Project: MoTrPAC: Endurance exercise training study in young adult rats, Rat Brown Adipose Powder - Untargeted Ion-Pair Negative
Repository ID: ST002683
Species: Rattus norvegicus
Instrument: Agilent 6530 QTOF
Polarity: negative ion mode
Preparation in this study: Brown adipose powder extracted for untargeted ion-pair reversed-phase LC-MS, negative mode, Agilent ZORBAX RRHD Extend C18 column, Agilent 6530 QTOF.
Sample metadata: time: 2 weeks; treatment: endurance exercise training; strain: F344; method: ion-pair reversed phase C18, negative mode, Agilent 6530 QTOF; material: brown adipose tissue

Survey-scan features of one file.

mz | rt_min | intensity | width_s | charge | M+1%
604.999 | 5.56 | 2.5e3 | 4 | - | -
624.986 | 5.56 | 2.5e3 | 5 | - | -
667.035 | 5.56 | 2.5e3 | 5 | - | -
549.976 | 5.56 | 2.2e3 | 5 | 1 | 50
874.041 | 5.58 | 5.0e3 | 4 | - | -
558.163 | 5.58 | 4.4e3 | 7 | 1 | 27
473.000 | 5.58 | 3.7e3 | 4 | - | -
896.021 | 5.58 | 2.9e3 | 4 | - | -
465.065 | 5.60 | 7.1e3 | 5 | - | -
560.178 | 5.60 | 4.4e3 | 8 | 1 | 41
363.921 | 5.60 | 2.2e3 | 27 | - | -
517.976 | 5.61 | 6.9e3 | 5 | - | -
469.036 | 5.61 | 4.7e3 | 6 | - | -
232.976 | 5.61 | 3.6e3 | 33 | - | -
479.915 | 5.61 | 2.6e3 | 8 | 1 | 50
433.177 | 5.61 | 2.2e3 | 4 | - | -
362.292 | 5.61 | 2.2e3 | 5 | - | -
100.934 | 5.63 | 3.7e3 | 14 | - | -
561.917 | 5.63 | 2.3e3 | 4 | - | -
611.921 | 5.63 | 2.3e3 | 6 | - | -
339.919 | 5.63 | 2.2e3 | 9 | - | -
303.952 | 5.65 | 9.0e3 | 9 | 1 | 24
363.974 | 5.65 | 8.4e3 | 10 | 1 | 24
132.924 | 5.65 | 7.4e3 | 13 | - | -
115.921 | 5.65 | 5.6e3 | 11 | - | -
424.928 | 5.65 | 5.5e3 | 5 | - | -
499.953 | 5.65 | 4.7e3 | 5 | - | -
402.945 | 5.65 | 4.5e3 | 5 | - | -
317.969 | 5.65 | 4.3e3 | 10 | - | -
286.950 | 5.65 | 3.2e3 | 7 | - | -
103.921 | 5.65 | 3.0e3 | 9 | - | -
433.962 | 5.65 | 2.7e3 | 6 | - | -
615.893 | 5.65 | 2.6e3 | 7 | - | -
444.941 | 5.65 | 2.5e3 | 8 | - | -
477.913 | 5.65 | 2.4e3 | 10 | - | -
368.953 | 5.65 | 2.3e3 | 6 | - | -
345.964 | 5.65 | 2.2e3 | 11 | - | -
449.975 | 5.66 | 1.0e4 | 7 | - | -
595.937 | 5.66 | 9.3e3 | 7 | - | -
130.945 | 5.66 | 7.6e3 | 20 | - | -
369.008 | 5.66 | 6.9e3 | 7 | - | -
399.939 | 5.66 | 6.3e3 | 7 | 1 | 26
342.924 | 5.66 | 5.2e3 | 5 | - | -
111.009 | 5.66 | 5.1e3 | 7 | - | -
365.036 | 5.66 | 4.5e3 | 6 | - | -
191.020 | 5.66 | 3.7e3 | 8 | - | -
384.974 | 5.66 | 3.6e3 | 7 | - | -
202.929 | 5.66 | 3.3e3 | 11 | - | -
593.946 | 5.66 | 3.3e3 | 8 | 1 | 32
451.009 | 5.66 | 3.1e3 | 7 | - | -
344.921 | 5.66 | 2.9e3 | 5 | - | -
239.034 | 5.66 | 2.9e3 | 4 | - | -
288.950 | 5.66 | 2.8e3 | 7 | - | -
575.938 | 5.66 | 2.7e3 | 10 | - | -
518.885 | 5.66 | 2.6e3 | 5 | - | -
273.942 | 5.66 | 2.5e3 | 8 | - | -
677.939 | 5.66 | 2.5e3 | 5 | - | -
251.017 | 5.66 | 2.4e3 | 5 | - | -
255.011 | 5.66 | 2.4e3 | 6 | - | -
290.946 | 5.66 | 2.3e3 | 8 | - | -
377.989 | 5.66 | 2.2e3 | 8 | - | -
671.918 | 5.66 | 2.1e3 | 5 | - | -
528.185 | 5.66 | 2.1e3 | 5 | - | -
287.007 | 5.66 | 2.1e3 | 5 | - | -
112.988 | 5.68 | 1.1e4 | 6 | - | -
99.009 | 5.68 | 1.0e4 | 8 | - | -
175.024 | 5.68 | 5.1e3 | 7 | - | -
145.014 | 5.68 | 4.6e3 | 7 | - | -
308.988 | 5.68 | 4.1e3 | 8 | - | -
57.036 | 5.68 | 3.8e3 | 6 | - | -
181.012 | 5.68 | 3.2e3 | 8 | - | -
270.977 | 5.68 | 3.2e3 | 8 | - | -
444.994 | 5.68 | 3.2e3 | 6 | - | -
330.999 | 5.68 | 3.1e3 | 10 | - | -
324.094 | 5.68 | 2.6e3 | 6 | - | -
85.030 | 5.68 | 2.5e3 | 8 | - | -
526.996 | 5.68 | 2.3e3 | 7 | - | -
689.018 | 5.70 | 5.0e3 | 5 | 1 | 40
445.978 | 5.70 | 4.0e3 | 10 | - | -
516.006 | 5.70 | 3.5e3 | 4 | - | -
189.004 | 5.70 | 2.6e3 | 7 | - | -
352.980 | 5.70 | 2.3e3 | 12 | - | -
496.025 | 5.71 | 1.0e4 | 7 | 1 | 24
141.017 | 5.71 | 7.7e3 | 7 | - | -
366.014 | 5.71 | 4.8e3 | 6 | - | -
312.095 | 5.71 | 4.7e3 | 5 | - | -
525.044 | 5.71 | 4.6e3 | 5 | 1 | 33
669.017 | 5.71 | 4.2e3 | 8 | 1 | 36
593.031 | 5.71 | 4.1e3 | 6 | 1 | 32
124.008 | 5.71 | 3.9e3 | 9 | - | -
397.032 | 5.71 | 3.8e3 | 6 | - | -
381.028 | 5.71 | 3.1e3 | 5 | - | -
509.030 | 5.71 | 3.0e3 | 4 | - | -
413.003 | 5.71 | 2.8e3 | 11 | - | -
1165.351 | 5.71 | 2.5e3 | 7 | 1 | 56
424.079 | 5.71 | 2.4e3 | 4 | - | -
107.037 | 5.71 | 2.3e3 | 5 | - | -
380.030 | 5.73 | 8.4e3 | 6 | - | -
302.067 | 5.73 | 7.1e3 | 6 | - | -
399.028 | 5.73 | 6.6e3 | 6 | - | -
589.105 | 5.73 | 6.2e3 | 5 | - | -
521.047 | 5.73 | 6.0e3 | 6 | - | -
481.951 | 5.73 | 4.6e3 | 8 | - | -
349.013 | 5.73 | 4.4e3 | 4 | - | -
575.020 | 5.73 | 4.0e3 | 5 | 1 | 37
597.032 | 5.73 | 3.5e3 | 5 | - | -
557.010 | 5.73 | 3.2e3 | 6 | - | -
304.066 | 5.73 | 3.0e3 | 6 | - | -
591.101 | 5.73 | 2.6e3 | 5 | - | -
554.983 | 5.73 | 2.6e3 | 8 | - | -
481.030 | 5.73 | 2.4e3 | 5 | - | -
552.981 | 5.73 | 2.4e3 | 7 | - | -
462.033 | 5.73 | 2.4e3 | 6 | - | -
370.954 | 5.73 | 2.2e3 | 10 | - | -
563.032 | 5.73 | 2.1e3 | 6 | - | -
475.010 | 5.75 | 6.2e3 | 6 | - | -
434.990 | 5.75 | 3.1e3 | 7 | - | -
509.965 | 5.75 | 3.1e3 | 10 | - | -
464.033 | 5.75 | 2.8e3 | 8 | - | -
636.989 | 5.75 | 2.4e3 | 4 | - | -
531.127 | 5.75 | 2.1e3 | 6 | - | -
471.105 | 5.76 | 2.8e3 | 7 | - | -
374.991 | 5.76 | 2.1e3 | 9 | - | -
365.920 | 5.81 | 4.1e3 | 11 | 1 | 25
343.092 | 5.81 | 2.1e3 | 5 | - | -
234.978 | 5.85 | 4.2e3 | 17 | - | -
321.964 | 5.88 | 2.9e3 | 5 | - | -
119.036 | 5.88 | 2.9e3 | 5 | - | -
423.039 | 5.88 | 2.9e3 | 6 | - | -
391.969 | 5.88 | 2.8e3 | 5 | - | -
102.977 | 5.90 | 7.8e3 | 6 | - | -
500.126 | 5.90 | 4.2e3 | 5 | - | -
228.945 | 5.90 | 2.3e3 | 7 | - | -
308.099 | 5.91 | 1.1e4 | 6 | 1 | 14
344.969 | 5.91 | 1.1e4 | 5 | 1 | 23
554.149 | 5.91 | 9.4e3 | 4 | - | -
437.071 | 5.91 | 5.1e3 | 5 | - | -
591.179 | 5.91 | 3.9e3 | 3 | - | -
455.082 | 5.91 | 3.7e3 | 4 | - | -
447.959 | 5.93 | 8.8e3 | 4 | 1 | 24
185.013 | 5.93 | 5.7e3 | 4 | - | -
401.058 | 5.93 | 5.0e3 | 8 | - | -
483.980 | 5.93 | 4.9e3 | 6 | - | -
365.002 | 5.93 | 3.7e3 | 3 | - | -
419.068 | 5.93 | 2.9e3 | 7 | - | -
129.020 | 5.95 | 9.1e3 | 9 | - | -
87.010 | 5.95 | 7.9e3 | 7 | - | -
343.021 | 5.95 | 6.9e3 | 4 | - | -
462.979 | 5.95 | 6.4e3 | 3 | - | -
759.726 | 5.95 | 5.4e3 | 4 | - | -
163.026 | 5.95 | 5.3e3 | 5 | - | -
857.701 | 5.95 | 5.2e3 | 4 | - | -
383.048 | 5.95 | 3.9e3 | 8 | - | -
406.076 | 5.95 | 3.6e3 | 4 | - | -
560.955 | 5.95 | 3.6e3 | 4 | - | -
302.056 | 5.95 | 3.2e3 | 4 | - | -
57.036 | 5.95 | 3.0e3 | 10 | - | -
1037.932 | 5.95 | 2.7e3 | 4 | 1 | 41
772.874 | 5.95 | 2.7e3 | 3 | - | -
378.109 | 5.95 | 2.5e3 | 5 | - | -
484.092 | 5.95 | 2.2e3 | 4 | - | -
888.631 | 5.96 | 1.1e4 | 4 | - | -
316.035 | 5.96 | 9.2e3 | 5 | - | -
790.653 | 5.96 | 6.9e3 | 4 | - | -
680.045 | 5.96 | 6.3e3 | 5 | - | -
396.002 | 5.96 | 3.8e3 | 4 | - | -
642.775 | 5.96 | 3.6e3 | 5 | - | -
637.770 | 5.96 | 3.1e3 | 4 | - | -
448.817 | 5.96 | 2.9e3 | 5 | - | -
692.679 | 5.96 | 2.3e3 | 4 | - | -
641.769 | 5.96 | 2.1e3 | 3 | - | -
446.821 | 5.98 | 6.0e3 | 5 | - | -
586.854 | 5.98 | 5.8e3 | 4 | - | -
510.859 | 5.98 | 4.8e3 | 5 | - | -
544.798 | 5.98 | 4.4e3 | 6 | - | -
101.026 | 5.98 | 4.1e3 | 5 | - | -
242.035 | 5.98 | 3.3e3 | 4 | - | -
684.832 | 5.98 | 2.5e3 | 5 | - | -
196.951 | 5.98 | 2.1e3 | 4 | - | -
618.161 | 6.00 | 5.4e3 | 4 | 1 | 27
716.139 | 6.00 | 4.3e3 | 4 | - | -
590.095 | 6.00 | 3.9e3 | 3 | - | -
836.097 | 6.00 | 2.5e3 | 4 | - | -
860.709 | 6.00 | 2.1e3 | 6 | - | -
216.929 | 6.01 | 8.9e3 | 9 | - | -
842.737 | 6.01 | 7.5e3 | 5 | - | -
728.795 | 6.01 | 3.7e3 | 5 | - | -
762.732 | 6.01 | 3.4e3 | 5 | - | -
800.003 | 6.01 | 3.0e3 | 9 | 1 | 23
664.755 | 6.01 | 2.7e3 | 6 | - | -
764.731 | 6.01 | 2.3e3 | 4 | - | -
744.760 | 6.03 | 1.1e4 | 7 | - | -
630.818 | 6.03 | 9.9e3 | 6 | - | -
428.849 | 6.03 | 6.5e3 | 12 | - | -
434.865 | 6.03 | 6.4e3 | 8 | - | -
388.065 | 6.03 | 5.5e3 | 5 | - | -
750.777 | 6.03 | 3.4e3 | 8 | - | -
290.088 | 6.03 | 2.9e3 | 5 | - | -
198.918 | 6.03 | 2.9e3 | 10 | - | -
848.754 | 6.03 | 2.4e3 | 5 | - | -
